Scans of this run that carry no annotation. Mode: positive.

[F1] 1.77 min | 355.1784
95.0546 8
97.0327 8
105.0410 10
107.0553 8
119.0589 19
133.0735 12
135.0541 10
135.0892 7
145.0740 10
149.0682 8
151.0884 8
159.0946 12
275.1096 7
355.1785 100

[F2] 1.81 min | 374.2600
119.0572 12
131.0576 11
133.0748 16
147.0556 11
159.0908 15
163.0505 10
287.1103 20
301.1251 20
301.1640 18
327.1439 14
341.1581 18
357.1926 16
372.1761 28
374.2602 100

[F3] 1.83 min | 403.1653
177.0677 25
215.0458 36
219.0481 23
303.1438 32
341.1600 33
357.1533 51
359.1710 26
369.1566 89
370.1604 26
371.1357 26
371.1757 66
401.1516 30
401.1847 52
403.1654 100

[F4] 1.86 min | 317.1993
91.0206 44
93.0377 42
105.0392 100
107.0551 64
119.0570 84
121.0728 49
131.0573 54
133.0737 62
143.0594 53
145.0751 82
157.0765 62
159.0928 56
161.0721 48
169.0785 43

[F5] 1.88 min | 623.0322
289.9290 5
331.9436 8
351.9514 7
393.9632 18
413.9702 14
415.9658 11
455.9832 14
457.9786 5
475.9899 15
477.9851 32
540.0035 81
541.0073 8
558.0142 25
623.0316 100

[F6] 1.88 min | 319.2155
105.0394 99
107.0551 66
119.0568 88
121.0720 63
131.0579 63
133.0735 81
143.0601 49
145.0752 100
147.0910 68
157.0767 68
159.0926 99
171.0932 55
185.1108 53
187.1255 52

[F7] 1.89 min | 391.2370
107.0563 4
135.0541 4
145.0768 4
159.0907 4
177.0658 33
207.0810 11
329.1603 3
331.1767 5
359.1758 5
371.1787 4
373.1847 5
388.2014 4
389.1876 24
391.2365 100

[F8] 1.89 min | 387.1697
133.0745 16
177.0673 15
187.0521 14
313.1270 24
315.1419 14
329.1276 19
329.1620 12
355.1414 15
355.1814 13
369.1581 16
371.1720 19
385.1531 18
385.1939 15
387.1707 100

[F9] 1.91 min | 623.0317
289.9308 7
331.9435 9
351.9512 7
393.9639 20
413.9700 11
415.9659 13
455.9826 16
457.9785 5
475.9887 20
477.9846 34
540.0031 85
541.0065 10
558.0152 27
623.0315 100

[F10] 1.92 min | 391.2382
107.0529 5
163.0499 5
177.0665 26
207.0793 8
331.1425 5
331.1768 5
333.1575 8
345.1920 8
357.1562 7
359.1698 5
371.1726 8
373.1848 10
389.1852 34
391.2379 100

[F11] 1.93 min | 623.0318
289.9291 5
331.9423 10
351.9517 6
393.9627 19
413.9683 12
415.9658 12
455.9832 16
457.9779 5
475.9890 17
477.9855 32
540.0035 84
541.0061 9
558.0162 27
623.0318 100

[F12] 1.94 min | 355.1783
91.0194 18
105.0392 26
107.0532 14
109.0337 28
119.0545 17
131.0571 21
133.0744 23
145.0743 14
149.0685 15
153.0651 19
159.0931 32
171.0936 14
275.1091 19
355.1780 100

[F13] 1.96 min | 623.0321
289.9290 5
331.9426 8
351.9503 6
393.9631 17
413.9697 10
415.9648 11
455.9815 14
457.9760 5
475.9895 16
477.9848 33
540.0040 83
541.0060 8
558.0159 26
623.0313 100

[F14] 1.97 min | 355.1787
81.0349 23
105.0395 23
107.0546 14
109.0327 12
119.0567 30
121.0736 12
123.0535 14
125.0671 13
133.0737 20
145.0752 19
149.0708 12
153.0651 29
171.0936 22
355.1782 100

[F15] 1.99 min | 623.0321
289.9291 6
331.9441 10
351.9510 9
393.9628 17
413.9691 12
415.9655 11
455.9816 17
457.9785 6
475.9891 21
477.9844 32
540.0032 86
541.0051 8
558.0153 30
623.0313 100

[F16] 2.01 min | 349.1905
105.0398 74
107.0553 56
119.0562 71
121.0732 65
123.0527 54
131.0569 57
133.0732 70
135.0537 77
145.0748 100
147.0552 53
149.0710 98
157.0760 70
159.0568 54
161.0725 73

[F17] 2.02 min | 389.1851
107.0548 3
159.0923 3
233.0979 3
275.1087 3
313.1294 4
329.1606 4
331.1383 3
343.1383 5
359.1748 4
371.1714 8
373.1870 5
387.1682 16
387.2033 8
389.1855 100

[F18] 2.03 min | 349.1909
105.0391 49
107.0544 58
119.0571 100
121.0721 50
133.0743 62
135.0537 58
143.0583 56
145.0749 66
147.0557 68
149.0716 60
159.0563 54
159.0928 52
161.0729 64
173.0732 55

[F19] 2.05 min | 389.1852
105.0407 3
163.0494 4
175.0511 3
245.0709 3
275.1082 5
317.1625 3
331.1408 5
333.1560 3
343.1404 3
371.1715 6
373.1904 6
387.1704 18
387.2059 11
389.1851 100

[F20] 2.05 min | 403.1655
188.0211 27
207.1080 26
215.0490 38
287.1115 49
299.1101 46
326.1382 39
329.1255 32
353.1604 49
357.1593 75
369.1593 100
371.1365 34
371.1745 49
401.1866 80
403.1665 37

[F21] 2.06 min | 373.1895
107.0547 7
177.0697 6
287.1113 100
288.1158 9
301.1259 7
315.1456 7
317.1572 5
327.1433 11
329.1614 5
341.1634 5
355.1781 8
357.1939 8
371.1726 44
373.1881 54

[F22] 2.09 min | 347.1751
105.0397 77
107.0551 63
109.0334 65
119.0562 96
131.0583 72
133.0742 66
135.0535 97
145.0744 98
147.0545 61
149.0718 73
157.0765 100
159.0932 70
161.0713 65
177.0679 66

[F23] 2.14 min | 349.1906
93.0371 60
105.0388 66
107.0555 71
119.0560 76
131.0577 85
133.0741 79
135.0537 75
145.0757 96
147.0549 66
149.0706 100
157.0768 96
159.0920 96
161.0721 67
177.0690 70

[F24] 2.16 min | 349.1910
93.0370 65
105.0390 73
107.0547 62
119.0563 100
121.0736 60
131.0587 67
133.0732 77
135.0530 83
143.0595 62
145.0748 89
147.0538 59
149.0711 68
161.0716 64
169.0778 59

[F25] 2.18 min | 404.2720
105.0387 52
119.0565 66
133.0738 73
145.0747 79
151.0513 46
153.0302 54
159.0920 49
161.0740 42
189.0686 53
287.1133 46
357.1564 61
359.2123 48
373.1872 45
404.2721 100

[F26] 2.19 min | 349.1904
105.0388 86
107.0552 89
119.0568 100
121.0720 64
131.0579 97
133.0741 76
135.0536 88
143.0587 68
145.0756 92
147.0553 76
157.0763 75
159.0927 87
163.0891 67
173.0738 68

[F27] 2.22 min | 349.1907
105.0391 81
107.0550 75
119.0567 90
121.0723 65
131.0572 60
133.0734 89
135.0529 100
145.0739 65
149.0708 66
157.0764 57
159.0565 62
159.0919 53
161.0724 79
183.0951 57

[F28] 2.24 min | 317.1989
93.0369 63
105.0390 87
107.0549 92
119.0566 100
121.0729 58
133.0742 90
135.0535 52
145.0753 67
147.0906 53
149.0707 54
157.0769 74
159.0925 79
161.0724 83
171.0934 59

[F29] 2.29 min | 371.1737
93.0373 9
109.0343 8
131.0565 8
133.0744 13
135.0527 8
145.0770 8
157.0753 7
161.0709 9
171.0924 8
177.0694 7
354.1675 15
355.1785 8
369.1602 11
371.1741 100

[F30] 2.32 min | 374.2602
93.0363 9
105.0380 17
107.0553 11
121.0719 13
133.0745 14
145.0761 12
147.0553 9
159.0944 10
161.0731 15
171.0937 9
177.0688 11
356.2473 11
372.1776 11
374.2606 100

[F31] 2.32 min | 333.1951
93.0377 54
105.0397 96
107.0553 61
119.0568 100
131.0579 75
133.0743 81
143.0588 64
145.0752 85
149.0708 76
157.0762 71
159.0920 81
161.0721 95
171.0942 58
177.0691 61

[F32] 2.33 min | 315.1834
105.0386 99
107.0549 90
119.0565 100
121.0724 68
131.0577 81
135.0537 64
143.0596 72
145.0760 81
149.0713 86
157.0761 70
159.0921 62
161.0720 62
169.0788 71
177.0695 96

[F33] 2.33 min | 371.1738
93.0371 8
105.0394 6
107.0556 6
133.0755 8
147.0559 6
159.0919 9
173.0348 12
173.0746 6
177.0678 7
257.0989 8
339.1464 7
355.1783 7
369.1612 10
371.1740 100

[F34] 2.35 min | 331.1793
105.0393 77
119.0573 85
131.0578 88
133.0735 72
135.0534 88
143.0597 76
145.0755 81
147.0542 64
149.0704 79
157.0761 87
159.0930 60
161.0719 100
171.0935 71
177.0686 92

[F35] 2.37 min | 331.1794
105.0392 80
107.0554 65
119.0562 86
131.0576 79
133.0740 74
135.0543 92
143.0596 64
145.0756 93
149.0708 82
157.0776 61
159.0928 61
161.0724 100
171.0929 54
177.0692 77

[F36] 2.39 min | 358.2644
119.0570 23
123.0511 10
131.0574 17
133.0754 18
149.0704 12
157.0759 12
159.0918 11
183.0965 10
189.0717 13
197.0807 10
295.1903 12
301.1673 11
343.1789 13
358.2652 100

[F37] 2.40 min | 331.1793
105.0389 98
107.0551 55
119.0571 95
121.0725 52
131.0587 68
133.0740 75
135.0534 100
143.0596 77
145.0753 77
149.0710 74
157.0762 55
161.0722 98
171.0937 53
177.0684 95

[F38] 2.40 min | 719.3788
173.0343 17
189.0677 9
257.0998 27
271.1150 11
339.1459 10
353.1630 18
354.1699 21
355.1765 9
369.1584 32
370.1660 43
371.1736 100
372.1775 22
373.1893 41
375.2054 10

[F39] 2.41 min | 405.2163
93.0366 2
231.1190 2
327.1808 13
345.1922 4
357.1588 3
371.1753 5
373.1890 100
374.1926 19
375.1981 3
389.1865 4
403.2017 7
405.2160 40

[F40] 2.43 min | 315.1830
105.0389 91
119.0568 99
121.0730 73
131.0582 100
133.0737 85
135.0540 61
143.0582 78
145.0756 87
157.0762 98
159.0928 72
161.0728 96
169.0781 87
177.0679 74
183.0954 67

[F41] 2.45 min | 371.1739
163.0498 2
173.0368 4
189.0660 2
257.0992 5
301.1269 2
325.1292 100
326.1333 14
327.1379 4
337.1677 3
339.1457 14
353.1624 3
355.1775 3
369.1583 4
371.1735 24

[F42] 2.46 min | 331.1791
105.0394 71
119.0565 73
123.0522 58
131.0579 62
133.0740 82
135.0536 100
143.0596 66
145.0750 87
149.0704 75
157.0762 82
159.0924 96
161.0722 88
173.0738 60
177.0689 88

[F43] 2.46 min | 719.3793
257.0986 5
325.1296 50
326.1333 10
339.1469 7
353.1629 6
354.1700 7
360.2051 9
369.1580 12
370.1643 6
371.1739 100
372.1772 22
373.1887 20
375.2055 5
389.1846 5

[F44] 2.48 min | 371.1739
157.0778 2
173.0339 7
187.0532 3
189.0677 2
257.0996 8
271.1162 3
325.1297 100
326.1338 14
339.1455 16
340.1505 3
353.1631 3
354.1687 2
369.1591 3
371.1748 18

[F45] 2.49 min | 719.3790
173.0347 9
257.0995 13
325.1297 35
326.1341 7
339.1461 8
353.1625 9
354.1697 11
360.2056 16
369.1581 20
370.1649 14
371.1734 100
372.1769 21
373.1883 17
389.1843 5

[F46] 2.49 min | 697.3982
135.0535 3
145.0753 3
177.0684 4
297.1713 5
315.1828 3
333.1570 23
334.1609 5
349.1223 3
349.1910 11
360.2051 100
361.2091 24
362.2124 3
367.1350 5
387.1707 6

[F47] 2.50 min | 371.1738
105.0395 5
119.0567 5
133.0738 4
173.0345 26
189.0671 6
257.0988 21
271.1174 5
325.1293 100
326.1325 18
327.1436 4
339.1457 18
354.1667 5
369.1600 13
371.1726 42

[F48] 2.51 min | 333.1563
105.0389 23
107.0553 20
119.0567 25
121.0729 16
131.0578 23
133.0739 21
135.0540 22
145.0752 23
149.0706 25
157.0766 22
159.0928 18
161.0722 28
177.0690 17
333.1557 100

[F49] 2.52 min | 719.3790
257.0999 11
325.1291 24
354.1689 11
355.1789 14
357.1934 13
360.2060 21
369.1570 52
370.1648 28
371.1741 100
372.1765 24
373.1887 38
375.2063 13
385.1531 17
387.1679 20

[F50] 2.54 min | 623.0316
289.9294 6
331.9440 12
351.9511 7
393.9636 19
413.9678 12
415.9655 11
455.9823 19
457.9785 5
475.9889 19
477.9849 34
540.0031 90
541.0063 10
558.0150 28
623.0312 100

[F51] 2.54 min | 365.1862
105.0389 69
107.0548 63
119.0560 62
131.0582 79
135.0530 100
145.0755 82
149.0714 64
157.0772 80
159.0573 60
159.0922 81
161.0715 95
165.0669 63
173.0733 82
189.0706 70

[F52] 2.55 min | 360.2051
105.0398 8
107.0545 6
131.0579 8
133.0734 6
142.0519 6
145.0767 8
157.0753 7
159.0919 5
161.0709 6
171.0944 6
183.0953 6
342.1956 8
358.1948 7
360.2048 100

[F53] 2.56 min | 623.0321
289.9297 5
331.9425 9
351.9500 6
393.9628 18
413.9697 13
415.9655 10
455.9826 14
457.9779 5
475.9890 19
477.9845 35
540.0037 82
541.0076 10
558.0156 28
623.0316 100

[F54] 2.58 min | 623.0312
289.9305 6
331.9434 9
351.9502 7
393.9631 20
413.9700 12
415.9669 11
455.9812 16
457.9783 6
475.9893 19
477.9848 32
540.0037 83
541.0060 10
558.0157 25
623.0320 100

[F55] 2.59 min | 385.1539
131.0579 15
147.0537 19
188.0235 32
203.0482 19
203.0852 34
287.1124 13
325.1303 100
326.1285 16
327.1465 27
353.1256 27
355.1434 14
367.1445 21
369.1539 20
385.1540 58

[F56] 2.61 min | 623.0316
289.9308 6
331.9433 10
351.9502 7
393.9627 19
413.9702 13
415.9664 13
455.9815 19
457.9782 6
475.9887 19
477.9857 38
540.0038 91
541.0066 9
558.0148 29
623.0318 100

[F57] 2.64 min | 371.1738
173.0345 2
313.1288 100
314.1322 14
325.1294 43
326.1334 7
339.1453 6
353.1620 3
369.1564 2
371.1736 54

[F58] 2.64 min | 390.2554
105.0386 48
119.0560 56
143.0592 43
157.0778 54
159.0923 54
303.1086 44
331.1737 58
356.2493 100
357.1615 44
357.1938 47
357.2500 52
371.1740 60
372.2461 57
388.1725 64

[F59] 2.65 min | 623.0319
289.9301 5
331.9419 9
351.9507 6
393.9626 16
413.9692 10
415.9664 10
455.9814 16
457.9804 4
475.9880 16
477.9845 32
540.0032 88
541.0065 9
558.0150 25
623.0314 100

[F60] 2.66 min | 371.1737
145.0752 3
257.0998 3
283.1555 6
313.1284 61
314.1328 10
325.1293 100
326.1332 17
327.1454 27
328.1485 3
339.1454 13
341.1618 19
353.1627 5
369.1580 9
371.1737 65

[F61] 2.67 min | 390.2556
105.0395 69
119.0577 69
133.0741 56
145.0754 66
149.0332 64
159.0943 64
177.0701 60
205.0645 57
231.1185 80
327.1806 100
356.2464 63
371.1763 55
373.1870 83
390.2546 66

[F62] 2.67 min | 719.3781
325.1294 14
327.1457 6
341.1614 4
355.1795 5
357.1938 6
369.1572 19
370.1619 5
371.1735 50
372.1768 11
373.1893 100
374.1935 16
375.2035 8
387.1696 5
389.1829 4

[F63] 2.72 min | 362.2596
95.0530 44
105.0387 83
107.0548 76
119.0565 100
121.0722 45
131.0578 58
133.0736 74
135.0533 43
143.0597 46
145.0756 85
157.0766 59
159.0929 76
171.0935 45
173.1106 46

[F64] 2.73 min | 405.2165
133.0739 5
177.0665 4
327.1814 8
345.1573 100
346.1625 14
357.1621 4
359.1733 5
371.1701 7
373.1895 97
374.1931 20
375.1949 5
387.1704 6
403.2020 22
405.2162 45

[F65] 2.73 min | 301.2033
93.0376 62
105.0389 91
107.0547 76
119.0568 100
121.0715 70
131.0578 75
133.0739 99
143.0599 57
145.0751 88
147.0902 98
149.0715 63
157.0767 89
159.0923 91
171.0944 78

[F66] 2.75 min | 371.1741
131.0580 8
188.0223 9
201.0682 35
271.1153 8
313.1285 14
325.1296 100
326.1326 13
327.1434 15
339.1460 44
341.1642 10
353.1599 10
355.1809 8
369.1577 12
371.1736 65

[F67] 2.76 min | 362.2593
91.0215 56
105.0393 90
119.0568 93
131.0580 79
133.0751 86
135.0529 61
143.0597 66
145.0756 83
147.0909 56
157.0760 73
159.0559 60
159.0924 100
161.0723 72
360.2039 66

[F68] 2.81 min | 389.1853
149.0319 6
203.0476 4
215.0491 100
216.0531 14
229.0647 4
247.1152 5
287.1152 5
355.1426 23
356.1482 6
357.1574 11
371.1723 4
387.1707 8
387.2049 10
389.1855 26

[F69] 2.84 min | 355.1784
91.0217 12
105.0386 14
107.0540 19
109.0359 11
119.0580 16
133.0735 17
135.0883 12
143.0599 13
145.0758 11
147.0921 13
171.0939 13
173.1101 13
175.0907 11
355.1795 100

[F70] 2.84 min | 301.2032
95.0167 99
105.0386 64
107.0551 80
119.0572 100
121.0728 76
133.0741 81
143.0589 62
145.0752 83
149.0696 57
157.0768 76
159.0922 83
161.0719 72
171.0936 54
175.0885 58

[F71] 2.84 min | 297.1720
105.0395 77
119.0567 60
131.0573 66
133.0730 72
143.0593 88
145.0753 100
157.0772 86
159.0924 84
161.0724 57
169.0788 62
171.0939 81
173.0725 48
183.0947 67
197.1127 51

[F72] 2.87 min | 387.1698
107.0550 10
161.0714 9
163.0487 15
215.0486 36
247.1153 8
259.0811 8
301.1275 14
327.1468 11
343.1791 8
355.1426 23
367.1789 7
371.1759 9
385.1904 100
387.1710 37

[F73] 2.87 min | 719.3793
353.1639 12
354.1687 12
355.1774 23
357.1937 11
359.1723 25
369.1589 14
371.1737 100
372.1775 22
373.1892 51
375.2056 16
385.1902 19
387.1693 27
389.1859 23
389.2201 19

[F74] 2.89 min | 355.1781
95.0538 20
105.0395 25
107.0547 21
119.0575 15
121.0718 15
133.0753 29
145.0740 21
149.0715 16
151.0505 42
157.0767 18
159.0925 19
173.1099 16
353.1636 41
355.1783 100

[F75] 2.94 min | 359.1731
105.0393 10
107.0547 7
119.0562 9
131.0586 5
133.0743 7
145.0771 4
147.0933 5
149.0717 5
159.0924 8
161.0733 8
171.0941 6
197.1138 4
357.1940 53
359.1729 100

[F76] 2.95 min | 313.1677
105.0391 92
119.0570 93
131.0573 82
133.0742 62
135.0531 65
143.0595 87
145.0746 75
157.0769 100
159.0930 59
161.0725 74
169.0786 57
171.0936 60
173.0734 60
183.0955 66

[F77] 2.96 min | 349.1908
105.0391 100
107.0551 61
119.0567 99
131.0579 73
133.0738 73
135.0535 76
143.0596 64
145.0758 84
147.0551 59
157.0773 75
161.0723 71
169.0780 66
171.0934 67
173.0733 56

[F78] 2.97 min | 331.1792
105.0392 100
107.0549 57
119.0566 71
131.0574 66
133.0737 61
135.0535 62
143.0591 47
145.0752 80
149.0709 53
157.0763 69
159.0924 52
161.0723 70
169.0776 45
177.0683 54

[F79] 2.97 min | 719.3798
353.1631 26
354.1694 17
355.1778 31
357.1929 25
369.1568 18
371.1741 88
372.1770 16
373.1888 100
374.1919 19
375.2055 18
387.1712 16
387.2049 14
389.1858 26
389.2213 17

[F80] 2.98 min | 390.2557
119.0565 49
135.0533 45
143.0599 51
145.0763 61
157.0751 45
161.0703 42
171.0947 52
173.1078 37
175.0505 44
356.2552 40
357.1575 41
359.1748 100
387.2079 60
388.2067 73

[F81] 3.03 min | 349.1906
105.0390 69
119.0567 100
131.0583 81
133.0738 85
135.0526 59
145.0753 81
147.0550 75
149.0714 99
157.0770 82
159.0921 70
161.0715 76
165.0674 66
171.0937 79
177.0681 70

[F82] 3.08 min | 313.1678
91.0211 58
105.0398 100
107.0553 61
119.0570 94
131.0573 69
135.0530 59
143.0582 74
145.0748 81
149.0700 58
157.0767 95
159.0562 68
159.0932 72
169.0784 66
171.0929 60

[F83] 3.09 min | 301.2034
95.0171 58
105.0391 84
107.0557 51
119.0564 75
121.0728 61
133.0737 66
143.0594 50
145.0750 100
149.0713 53
157.0768 90
159.0924 55
183.0952 56
185.1109 52
225.1456 54

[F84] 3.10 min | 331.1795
105.0394 89
107.0550 85
119.0565 89
131.0576 77
133.0741 77
135.0533 100
143.0591 69
145.0749 74
149.0705 69
157.0763 61
159.0924 67
161.0719 69
177.0684 74
183.0955 57

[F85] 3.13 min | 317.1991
105.0392 79
119.0563 67
131.0583 61
133.0740 73
143.0595 64
145.0755 100
157.0770 100
159.0927 86
169.0777 69
171.0935 74
183.0948 96
185.1109 63
199.1280 60
225.1457 67

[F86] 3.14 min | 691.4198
313.2017 24
314.2049 6
353.1622 2
354.1663 2
355.1785 17
356.1820 4
357.1942 100
358.1976 23
359.2076 10
361.2256 2
375.2054 16
376.2080 4

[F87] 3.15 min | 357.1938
105.0393 5
119.0569 5
143.0587 3
157.0770 4
159.0926 4
185.1111 3
295.1888 6
299.1485 5
313.1653 15
313.2008 51
314.2042 8
339.1826 4
355.1783 26
357.1940 100

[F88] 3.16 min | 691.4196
313.1660 5
313.2015 18
314.2058 4
341.1982 15
355.1783 26
356.1809 7
357.1941 100
358.1973 22
359.2090 21
360.2122 3
361.2246 4
373.1895 4
375.2046 12
376.2079 3

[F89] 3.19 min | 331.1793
93.0373 63
105.0393 98
107.0544 85
119.0571 67
131.0581 98
133.0743 83
135.0540 91
143.0592 62
145.0756 100
149.0706 84
157.0770 86
159.0928 66
161.0717 68
177.0681 81

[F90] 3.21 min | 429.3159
114.0732 4
164.0821 4
176.0841 4
328.2143 5
352.2560 10
353.2554 5
367.2664 18
368.2699 4
370.2662 49
371.2715 15
394.2771 7
412.2866 10
427.2999 5
429.3159 100

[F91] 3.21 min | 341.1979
95.0546 8
107.0559 13
119.0564 10
131.0573 12
143.0602 12
145.0746 9
147.0543 9
147.0909 12
183.0943 7
185.1112 10
197.1125 9
297.1314 8
339.1842 8
341.1992 100

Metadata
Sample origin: Lobophytum sp.
Acquired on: maXis
Study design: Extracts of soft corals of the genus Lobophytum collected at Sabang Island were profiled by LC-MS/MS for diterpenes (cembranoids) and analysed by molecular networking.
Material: soft coral extract
Study: Soft Coral Lobophytum in Sabang Island 2020
Repository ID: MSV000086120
